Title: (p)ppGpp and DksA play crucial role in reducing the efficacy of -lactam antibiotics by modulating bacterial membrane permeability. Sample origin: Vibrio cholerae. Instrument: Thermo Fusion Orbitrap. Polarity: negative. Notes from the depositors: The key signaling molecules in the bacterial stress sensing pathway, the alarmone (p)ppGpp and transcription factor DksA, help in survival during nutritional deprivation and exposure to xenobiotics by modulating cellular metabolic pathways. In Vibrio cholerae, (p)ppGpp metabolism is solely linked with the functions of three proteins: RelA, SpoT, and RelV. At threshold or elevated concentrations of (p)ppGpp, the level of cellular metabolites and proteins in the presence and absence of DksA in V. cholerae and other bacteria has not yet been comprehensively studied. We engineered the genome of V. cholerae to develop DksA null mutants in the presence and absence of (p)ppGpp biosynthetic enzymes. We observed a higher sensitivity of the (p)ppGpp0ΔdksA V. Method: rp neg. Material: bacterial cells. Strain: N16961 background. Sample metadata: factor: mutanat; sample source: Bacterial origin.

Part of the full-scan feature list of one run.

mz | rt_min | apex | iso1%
408.823 | 0.05 | 3.1e4 | -
264.874 | 0.05 | 2.2e4 | -
105.936 | 0.05 | 2.1e4 | -
417.855 | 0.05 | 1.4e4 | -
334.880 | 0.05 | 1.3e4 | -
212.885 | 0.11 | 3.0e4 | -
260.920 | 0.11 | 3.7e3 | -
540.821 | 0.14 | 1.3e4 | -
113.061 | 0.14 | 5.7e3 | -
608.809 | 0.14 | 3.4e3 | -
557.812 | 0.17 | 4.9e3 | -
88.012 | 0.17 | 3.6e3 | -
88.988 | 0.20 | 5.7e3 | -
159.103 | 0.20 | 4.2e3 | -
136.911 | 0.20 | 3.3e3 | -
114.019 | 0.23 | 3.6e3 | -
318.895 | 0.23 | 3.5e3 | -
141.019 | 0.23 | 3.3e3 | -
148.950 | 0.23 | 2.8e3 | -
214.926 | 0.23 | 2.5e3 | -
117.928 | 0.26 | 1.7e4 | -
185.947 | 0.26 | 5.5e3 | -
150.934 | 0.26 | 5.3e3 | -
162.933 | 0.26 | 3.7e3 | -
230.766 | 0.29 | 6.8e3 | -
196.944 | 0.29 | 5.6e3 | -
123.009 | 0.29 | 5.5e3 | -
159.947 | 0.29 | 5.4e3 | -
119.915 | 0.29 | 4.0e3 | -
345.894 | 0.29 | 3.8e3 | -
136.863 | 0.32 | 3.3e4 | -
136.862 | 0.32 | 1.2e4 | -
232.764 | 0.32 | 7.1e3 | -
91.235 | 0.32 | 7.0e3 | -
234.761 | 0.32 | 6.0e3 | -
90.773 | 0.32 | 5.8e3 | -
337.917 | 0.32 | 5.2e3 | -
390.837 | 0.32 | 4.5e3 | -
186.906 | 0.32 | 3.9e3 | -
235.960 | 0.32 | 3.5e3 | -
